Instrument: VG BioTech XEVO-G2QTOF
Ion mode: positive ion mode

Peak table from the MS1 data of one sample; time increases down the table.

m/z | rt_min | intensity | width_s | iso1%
98.513 | 7.47 | 3.4e2 | 2 | -
110.524 | 7.47 | 3.4e2 | 2 | -
116.071 | 7.47 | 5.3e2 | 7 | -
171.149 | 7.47 | 4.2e2 | 3 | -
158.002 | 7.48 | 3.5e2 | 1 | -
184.984 | 7.48 | 8.8e2 | 1 | -
91.504 | 7.49 | 5.3e2 | 2 | -
158.002 | 7.49 | 4.0e2 | 1 | -
113.967 | 7.49 | 5.0e2 | 0 | -
186.981 | 7.50 | 4.8e2 | 1 | -
141.985 | 7.50 | 3.5e2 | 1 | -
110.524 | 7.51 | 4.1e2 | 1 | -
102.129 | 7.51 | 3.4e2 | 1 | -
241.885 | 7.51 | 4.1e2 | 2 | -
89.508 | 7.51 | 5.7e2 | 1 | -
156.967 | 7.52 | 3.8e2 | 1 | -
154.990 | 7.52 | 5.5e2 | 4 | -
98.513 | 7.52 | 3.8e2 | 5 | -
171.150 | 7.53 | 3.8e2 | 1 | -
143.959 | 7.54 | 3.7e2 | 1 | -
112.520 | 7.55 | 5.6e2 | 1 | -
110.522 | 7.55 | 4.5e2 | 1 | -
182.959 | 7.56 | 4.4e2 | 1 | -
113.966 | 7.56 | 4.3e2 | 2 | -
171.992 | 7.56 | 3.7e2 | 1 | -
141.984 | 7.57 | 3.7e2 | 4 | -
102.128 | 7.57 | 3.4e2 | 1 | -
223.988 | 7.57 | 3.6e2 | 1 | -
89.507 | 7.57 | 8.3e2 | 4 | -
241.884 | 7.58 | 3.6e2 | 5 | -
99.513 | 7.58 | 3.4e2 | 1 | -
156.967 | 7.59 | 3.4e2 | 2 | -
113.964 | 7.59 | 4.8e2 | 5 | -
143.960 | 7.59 | 3.6e2 | 1 | -
141.983 | 7.59 | 3.5e2 | 3 | -
91.504 | 7.59 | 4.3e2 | 2 | -
98.513 | 7.59 | 3.9e2 | 1 | -
171.149 | 7.61 | 4.5e2 | 1 | -
90.503 | 7.61 | 5.5e2 | 1 | -
171.992 | 7.62 | 3.6e2 | 1 | -
186.982 | 7.62 | 4.0e2 | 5 | -
140.991 | 7.62 | 3.6e2 | 1 | -
91.504 | 7.63 | 5.4e2 | 0 | -
154.990 | 7.64 | 5.0e2 | 1 | -
102.128 | 7.64 | 3.5e2 | 1 | -
141.985 | 7.64 | 4.2e2 | 2 | -
159.965 | 7.65 | 3.4e2 | 3 | -
137.988 | 7.66 | 4.2e2 | 5 | -
113.018 | 7.67 | 6.7e2 | 1 | -
199.989 | 7.67 | 4.4e2 | 11 | -
241.886 | 7.67 | 3.7e2 | 4 | -
171.150 | 7.67 | 3.6e2 | 4 | -
116.070 | 7.68 | 3.8e2 | 1 | -
90.501 | 7.68 | 5.9e2 | 1 | -
171.994 | 7.68 | 4.9e2 | 1 | -
284.911 | 7.68 | 3.5e2 | 2 | -
91.504 | 7.69 | 4.6e2 | 2 | -
110.523 | 7.69 | 4.6e2 | 2 | -
102.129 | 7.70 | 3.5e2 | 2 | -
137.990 | 7.70 | 3.5e2 | 1 | -
178.061 | 7.71 | 5.0e2 | 0 | -
199.987 | 7.71 | 4.1e2 | 1 | -
150.028 | 7.72 | 4.7e2 | 3 | -
141.983 | 7.72 | 3.9e2 | 4 | -
137.988 | 7.73 | 5.7e2 | 1 | -
109.023 | 7.73 | 4.1e2 | 1 | -
140.995 | 7.74 | 3.8e2 | 1 | -
91.505 | 7.74 | 3.9e2 | 3 | -
186.986 | 7.74 | 3.6e2 | 0 | -
169.978 | 7.74 | 7.8e2 | 1 | -
112.521 | 7.75 | 6.7e2 | 2 | -
158.003 | 7.75 | 5.1e2 | 2 | -
199.991 | 7.75 | 4.2e2 | 1 | -
98.512 | 7.76 | 3.7e2 | 2 | -
116.072 | 7.77 | 5.2e2 | 8 | -
140.997 | 7.77 | 3.6e2 | 4 | -
284.915 | 7.77 | 3.6e2 | 0 | -
186.983 | 7.77 | 4.7e2 | 2 | -
158.004 | 7.78 | 5.8e2 | 1 | -
223.989 | 7.78 | 4.4e2 | 0 | -
241.886 | 7.78 | 3.8e2 | 1 | -
156.991 | 7.78 | 3.6e2 | 3 | -
199.989 | 7.78 | 4.2e2 | 4 | -
141.985 | 7.78 | 4.5e2 | 3 | -
201.975 | 7.79 | 3.6e2 | 1 | -
154.991 | 7.79 | 5.1e2 | 2 | -
141.983 | 7.79 | 3.5e2 | 2 | -
186.980 | 7.79 | 5.2e2 | 3 | -
158.001 | 7.82 | 3.4e2 | 4 | -
110.520 | 7.82 | 4.3e2 | 2 | -
141.958 | 7.82 | 7.0e2 | 1 | -
113.018 | 7.82 | 8.1e2 | 2 | -
154.993 | 7.82 | 4.7e2 | 1 | -
258.886 | 7.82 | 3.6e2 | 4 | -
171.151 | 7.82 | 3.4e2 | 2 | -
141.982 | 7.83 | 3.5e2 | 1 | -
112.520 | 7.83 | 6.0e2 | 1 | -
284.915 | 7.83 | 4.1e2 | 1 | -
111.985 | 7.83 | 3.9e2 | 1 | -
199.987 | 7.84 | 4.1e2 | 1 | -
171.149 | 7.85 | 4.1e2 | 1 | -
158.005 | 7.85 | 3.6e2 | 2 | -
182.985 | 7.86 | 6.7e2 | 2 | -
102.129 | 7.86 | 3.6e2 | 5 | -
141.984 | 7.86 | 3.6e2 | 1 | -
141.984 | 7.88 | 4.7e2 | 2 | -
110.522 | 7.88 | 6.0e2 | 1 | -
91.505 | 7.89 | 5.0e2 | 2 | -
116.070 | 7.89 | 3.9e2 | 1 | -
182.986 | 7.91 | 7.0e2 | 3 | -
140.996 | 7.91 | 3.9e2 | 2 | -
282.912 | 7.92 | 3.8e2 | 2 | -
137.988 | 7.92 | 3.4e2 | 3 | -
141.984 | 7.92 | 5.1e2 | 1 | -
98.513 | 7.92 | 4.0e2 | 1 | -
99.512 | 7.93 | 4.0e2 | 1 | -
318.299 | 7.93 | 3.7e2 | 1 | -
158.003 | 7.94 | 3.8e2 | 1 | -
90.504 | 7.94 | 7.4e2 | 1 | -
171.993 | 7.94 | 4.9e2 | 1 | -
241.886 | 7.94 | 5.2e2 | 6 | -
112.517 | 7.95 | 4.4e2 | 1 | -
137.989 | 7.95 | 3.7e2 | 1 | -
156.967 | 7.95 | 3.8e2 | 1 | -
113.965 | 7.96 | 4.9e2 | 2 | -
131.533 | 7.96 | 3.8e2 | 2 | -
139.984 | 7.96 | 3.7e2 | 1 | -
111.986 | 7.97 | 3.8e2 | 0 | -
90.503 | 7.97 | 7.3e2 | 2 | -
199.989 | 7.97 | 4.3e2 | 2 | -
182.965 | 7.97 | 4.1e2 | 1 | -
140.997 | 7.97 | 3.7e2 | 2 | -
171.153 | 7.98 | 4.6e2 | 1 | -
154.992 | 7.98 | 4.8e2 | 2 | -
169.979 | 7.98 | 5.9e2 | 9 | -
318.298 | 7.98 | 3.6e2 | 1 | -
171.151 | 7.98 | 3.4e2 | 3 | -
241.883 | 7.99 | 4.6e2 | 1 | -
223.988 | 8.00 | 3.7e2 | 0 | -
91.505 | 8.00 | 4.9e2 | 2 | -
141.985 | 8.00 | 3.8e2 | 2 | -
131.536 | 8.01 | 4.0e2 | 1 | -
171.994 | 8.01 | 4.7e2 | 2 | -
182.987 | 8.01 | 8.5e2 | 10 | -
186.983 | 8.01 | 4.3e2 | 4 | -
199.990 | 8.02 | 4.5e2 | 1 | -
110.522 | 8.04 | 4.4e2 | 2 | -
241.886 | 8.04 | 4.4e2 | 3 | -
102.129 | 8.04 | 4.4e2 | 2 | -
91.505 | 8.05 | 5.7e2 | 1 | -
158.004 | 8.07 | 4.9e2 | 2 | -
171.994 | 8.07 | 3.7e2 | 1 | -
143.959 | 8.07 | 3.5e2 | 3 | -
112.522 | 8.08 | 3.6e2 | 1 | -
241.886 | 8.08 | 3.8e2 | 2 | -
140.996 | 8.08 | 4.2e2 | 1 | -
1045.578 | 8.08 | 3.6e2 | 0 | -
186.982 | 8.09 | 5.3e2 | 2 | -
91.505 | 8.10 | 5.5e2 | 3 | -
171.994 | 8.10 | 3.6e2 | 2 | -
223.990 | 8.10 | 4.4e2 | 0 | -
140.997 | 8.10 | 3.8e2 | 2 | -
116.072 | 8.10 | 5.0e2 | 4 | -
156.991 | 8.11 | 4.0e2 | 1 | -
154.991 | 8.11 | 5.6e2 | 1 | -
241.889 | 8.11 | 4.5e2 | 1 | -
158.002 | 8.11 | 4.0e2 | 2 | -
159.965 | 8.12 | 3.6e2 | 1 | -
137.990 | 8.12 | 3.4e2 | 2 | -
284.915 | 8.12 | 3.8e2 | 1 | -
241.884 | 8.12 | 4.0e2 | 1 | -
223.989 | 8.13 | 3.7e2 | 2 | -
158.003 | 8.13 | 4.4e2 | 1 | -
199.988 | 8.13 | 4.2e2 | 4 | -
141.959 | 8.14 | 7.2e2 | 1 | -
171.990 | 8.14 | 4.3e2 | 1 | -
90.503 | 8.14 | 6.6e2 | 1 | -
286.311 | 8.14 | 4.9e2 | 3 | -
102.128 | 8.15 | 4.5e2 | 1 | -
140.995 | 8.15 | 4.8e2 | 1 | -
99.512 | 8.16 | 4.0e2 | 2 | -
241.883 | 8.16 | 4.3e2 | 1 | -
171.994 | 8.16 | 3.5e2 | 1 | -
91.505 | 8.16 | 7.0e2 | 1 | -
141.961 | 8.17 | 5.5e2 | 2 | -
284.910 | 8.17 | 3.7e2 | 2 | -
89.507 | 8.17 | 8.0e2 | 2 | -
223.988 | 8.17 | 3.7e2 | 1 | -
286.312 | 8.18 | 3.9e2 | 1 | -
90.504 | 8.18 | 8.1e2 | 1 | -
169.977 | 8.18 | 4.1e2 | 1 | -
241.884 | 8.19 | 4.4e2 | 1 | -
154.992 | 8.20 | 4.2e2 | 1 | -
171.150 | 8.20 | 4.2e2 | 2 | -
140.997 | 8.20 | 4.4e2 | 1 | -
90.500 | 8.21 | 5.4e2 | 1 | -
284.917 | 8.22 | 3.4e2 | 1 | -
140.995 | 8.22 | 5.4e2 | 2 | -
154.991 | 8.22 | 3.9e2 | 4 | -
182.985 | 8.23 | 5.7e2 | 1 | -
110.522 | 8.23 | 4.5e2 | 2 | -
186.981 | 8.24 | 6.2e2 | 1 | -
186.984 | 8.25 | 6.7e2 | 1 | -
223.992 | 8.25 | 3.5e2 | 2 | -
98.513 | 8.26 | 4.2e2 | 1 | -
113.965 | 8.26 | 4.2e2 | 5 | -
195.994 | 8.26 | 3.6e2 | 1 | -
140.998 | 8.26 | 3.6e2 | 1 | -
241.884 | 8.27 | 3.6e2 | 1 | -
284.907 | 8.27 | 3.5e2 | 1 | -
91.505 | 8.28 | 5.9e2 | 1 | -
112.517 | 8.28 | 4.8e2 | 1 | -
223.988 | 8.28 | 3.4e2 | 1 | -
241.886 | 8.28 | 4.0e2 | 1 | -
199.990 | 8.28 | 3.6e2 | 2 | -
89.507 | 8.29 | 7.7e2 | 2 | -
91.502 | 8.29 | 4.4e2 | 1 | -
89.508 | 8.30 | 5.9e2 | 1 | -
201.977 | 8.30 | 4.3e2 | 1 | -
171.994 | 8.30 | 4.2e2 | 1 | -
169.979 | 8.30 | 4.2e2 | 4 | -
91.504 | 8.31 | 5.6e2 | 2 | -
137.990 | 8.31 | 4.0e2 | 3 | -
209.190 | 8.34 | 3.4e2 | 4 | -
89.506 | 8.35 | 7.8e2 | 1 | -
115.965 | 8.36 | 4.0e2 | 1 | -
128.952 | 8.36 | 5.7e2 | 7 | -
241.886 | 8.37 | 3.8e2 | 3 | -
171.151 | 8.37 | 3.4e2 | 2 | -
158.004 | 8.37 | 4.4e2 | 1 | -
91.504 | 8.38 | 6.8e2 | 2 | -
141.984 | 8.38 | 5.2e2 | 2 | -
99.512 | 8.39 | 3.6e2 | 1 | -
143.959 | 8.39 | 3.8e2 | 1 | -
109.522 | 8.39 | 3.8e2 | 1 | -
140.996 | 8.40 | 5.1e2 | 1 | -
284.913 | 8.41 | 4.1e2 | 3 | -
169.978 | 8.41 | 4.9e2 | 4 | -
182.988 | 8.42 | 4.7e2 | 1 | -
182.986 | 8.42 | 7.0e2 | 11 | -
110.522 | 8.43 | 3.5e2 | 2 | -
113.965 | 8.43 | 3.7e2 | 2 | -
129.129 | 8.44 | 8.6e2 | 3 | -
227.033 | 8.44 | 4.1e2 | 2 | -
111.118 | 8.44 | 4.4e2 | 4 | -
90.500 | 8.44 | 4.0e2 | 2 | -
284.913 | 8.45 | 4.3e2 | 1 | -
110.524 | 8.45 | 3.8e2 | 1 | -
116.071 | 8.46 | 5.2e2 | 3 | -
89.507 | 8.46 | 8.5e2 | 3 | -
131.534 | 8.47 | 3.9e2 | 1 | -
110.521 | 8.47 | 4.0e2 | 2 | -
171.148 | 8.48 | 3.4e2 | 1 | -
284.916 | 8.48 | 4.0e2 | 1 | -
91.506 | 8.48 | 6.9e2 | 0 | -
114.018 | 8.49 | 3.9e2 | 1 | -
141.987 | 8.49 | 4.4e2 | 1 | -
169.978 | 8.49 | 4.4e2 | 3 | -
131.533 | 8.49 | 4.1e2 | 1 | -
171.150 | 8.49 | 3.5e2 | 1 | -
223.990 | 8.50 | 3.9e2 | 1 | -
284.911 | 8.50 | 4.4e2 | 2 | 26
91.502 | 8.50 | 3.8e2 | 2 | -
113.964 | 8.50 | 3.8e2 | 1 | -
186.985 | 8.51 | 6.0e2 | 1 | -
182.968 | 8.51 | 3.6e2 | 1 | -
171.148 | 8.51 | 4.4e2 | 1 | -
284.914 | 8.52 | 4.3e2 | 2 | -
154.992 | 8.53 | 5.6e2 | 2 | -
140.996 | 8.54 | 4.8e2 | 3 | -
284.909 | 8.54 | 4.0e2 | 1 | -
141.959 | 8.55 | 5.8e2 | 2 | -
91.504 | 8.55 | 5.0e2 | 3 | -
102.129 | 8.55 | 4.4e2 | 1 | -
241.885 | 8.55 | 4.1e2 | 3 | -
201.977 | 8.56 | 3.4e2 | 1 | -
182.985 | 8.56 | 6.2e2 | 3 | -
284.914 | 8.57 | 4.0e2 | 3 | -
128.954 | 8.57 | 3.8e2 | 1 | -
131.534 | 8.57 | 3.5e2 | 2 | -
116.072 | 8.57 | 5.7e2 | 2 | -
112.520 | 8.60 | 7.7e2 | 2 | -
140.993 | 8.60 | 3.8e2 | 1 | -
241.886 | 8.60 | 5.4e2 | 1 | -
182.987 | 8.60 | 6.5e2 | 2 | -
169.979 | 8.60 | 4.3e2 | 1 | -
158.002 | 8.60 | 3.5e2 | 1 | -
156.991 | 8.61 | 4.2e2 | 2 | -
141.962 | 8.61 | 3.8e2 | 1 | -
128.950 | 8.62 | 4.0e2 | 1 | -
141.984 | 8.62 | 6.7e2 | 1 | -
284.912 | 8.62 | 3.8e2 | 2 | -
367.153 | 8.63 | 6.7e2 | 3 | -
169.979 | 8.63 | 4.1e2 | 2 | -
113.964 | 8.63 | 3.4e2 | 1 | -
91.506 | 8.64 | 6.2e2 | 1 | -
140.996 | 8.64 | 5.5e2 | 1 | -
99.513 | 8.64 | 3.5e2 | 2 | -
186.982 | 8.65 | 6.6e2 | 6 | -
131.535 | 8.65 | 3.5e2 | 1 | -
284.913 | 8.66 | 5.0e2 | 2 | -
128.952 | 8.67 | 4.6e2 | 4 | -
143.960 | 8.67 | 3.5e2 | 3 | -
89.505 | 8.67 | 6.1e2 | 0 | -
111.118 | 8.68 | 7.5e2 | 2 | -
140.995 | 8.68 | 5.2e2 | 1 | -
154.991 | 8.68 | 4.7e2 | 1 | -
110.522 | 8.68 | 3.9e2 | 1 | -
186.981 | 8.69 | 5.7e2 | 1 | -
156.992 | 8.69 | 4.2e2 | 1 | -
171.150 | 8.69 | 3.6e2 | 1 | -
131.535 | 8.69 | 4.0e2 | 1 | -
91.505 | 8.71 | 7.9e2 | 1 | -
99.514 | 8.71 | 3.6e2 | 1 | -
141.987 | 8.72 | 3.9e2 | 1 | -
91.502 | 8.72 | 5.4e2 | 1 | -
284.908 | 8.73 | 4.7e2 | 2 | -
90.499 | 8.73 | 5.1e2 | 1 | -
110.523 | 8.73 | 4.5e2 | 1 | -
284.913 | 8.73 | 5.3e2 | 2 | -
115.964 | 8.73 | 3.7e2 | 1 | -
186.983 | 8.74 | 7.4e2 | 5 | -
91.505 | 8.75 | 6.4e2 | 1 | -
143.960 | 8.75 | 3.5e2 | 2 | -
154.993 | 8.75 | 3.6e2 | 1 | -
137.988 | 8.75 | 3.4e2 | 2 | -
130.967 | 8.75 | 5.7e2 | 3 | -
282.913 | 8.76 | 3.6e2 | 1 | -
199.990 | 8.76 | 3.6e2 | 3 | -
182.986 | 8.76 | 6.3e2 | 7 | -
91.507 | 8.76 | 3.9e2 | 1 | -
156.991 | 8.76 | 3.5e2 | 1 | -
518.323 | 8.76 | 5.6e2 | 3 | -
89.507 | 8.77 | 7.9e2 | 1 | -
90.503 | 8.77 | 5.8e2 | 1 | -
141.982 | 8.77 | 5.1e2 | 2 | -
243.886 | 8.77 | 3.6e2 | 1 | -
116.074 | 8.78 | 4.1e2 | 2 | -
102.129 | 8.78 | 4.0e2 | 1 | -
130.968 | 8.78 | 5.8e2 | 2 | -
223.990 | 8.79 | 3.9e2 | 1 | -
241.886 | 8.79 | 3.8e2 | 1 | -
141.957 | 8.80 | 3.5e2 | 1 | -
154.991 | 8.80 | 3.9e2 | 1 | -
90.502 | 8.80 | 7.9e2 | 1 | -
112.520 | 8.80 | 6.6e2 | 4 | -
128.952 | 8.80 | 4.8e2 | 1 | -
99.513 | 8.81 | 4.8e2 | 4 | -
89.507 | 8.82 | 8.5e2 | 4 | -
131.534 | 8.82 | 3.5e2 | 3 | -
98.512 | 8.82 | 4.3e2 | 2 | -
91.506 | 8.83 | 5.9e2 | 3 | -
116.072 | 8.83 | 5.2e2 | 3 | -
213.148 | 8.86 | 4.0e2 | 3 | -
181.124 | 8.86 | 3.5e2 | 3 | -
113.015 | 8.87 | 5.9e2 | 2 | -
140.996 | 8.87 | 5.4e2 | 3 | -
154.991 | 8.87 | 4.6e2 | 1 | -
114.017 | 8.87 | 3.5e2 | 1 | -
91.504 | 8.88 | 5.8e2 | 4 | -
176.953 | 8.88 | 3.4e2 | 1 | -
99.513 | 8.89 | 3.7e2 | 1 | -
169.978 | 8.89 | 3.7e2 | 5 | -
143.959 | 8.90 | 4.4e2 | 1 | -
171.149 | 8.90 | 3.9e2 | 2 | -
284.911 | 8.91 | 5.6e2 | 1 | -
128.949 | 8.91 | 3.7e2 | 2 | -
115.965 | 8.91 | 3.5e2 | 3 | -
91.506 | 8.91 | 6.4e2 | 1 | -
243.887 | 8.92 | 3.4e2 | 1 | -
89.504 | 8.93 | 5.1e2 | 1 | -
91.506 | 8.93 | 4.4e2 | 1 | -
476.277 | 8.93 | 4.5e2 | 3 | -
143.959 | 8.93 | 4.6e2 | 1 | -
182.963 | 8.94 | 4.0e2 | 1 | -
141.959 | 8.94 | 5.0e2 | 3 | -
131.535 | 8.94 | 4.1e2 | 4 | -
102.129 | 8.94 | 5.1e2 | 2 | -
284.913 | 8.94 | 4.1e2 | 1 | -
89.503 | 8.94 | 5.4e2 | 1 | -
519.328 | 8.95 | 4.8e2 | 2 | -
110.522 | 8.95 | 4.6e2 | 1 | -
174.957 | 8.95 | 3.6e2 | 0 | -
223.990 | 8.95 | 4.5e2 | 1 | -
156.992 | 8.96 | 3.9e2 | 1 | -
102.129 | 8.98 | 3.9e2 | 1 | -
131.534 | 8.98 | 3.8e2 | 1 | -
186.982 | 8.98 | 7.3e2 | 5 | -
284.913 | 8.98 | 4.2e2 | 1 | -
128.952 | 8.98 | 4.3e2 | 3 | -
241.884 | 8.99 | 4.5e2 | 1 | -
143.960 | 9.00 | 3.7e2 | 4 | -
171.149 | 9.00 | 3.8e2 | 4 | -
91.500 | 9.01 | 3.6e2 | 1 | -
223.990 | 9.01 | 4.0e2 | 3 | -
102.129 | 9.01 | 4.9e2 | 1 | -
110.521 | 9.02 | 3.9e2 | 1 | -
186.982 | 9.03 | 7.3e2 | 4 | -
91.505 | 9.03 | 7.0e2 | 3 | -
182.987 | 9.03 | 5.2e2 | 3 | -
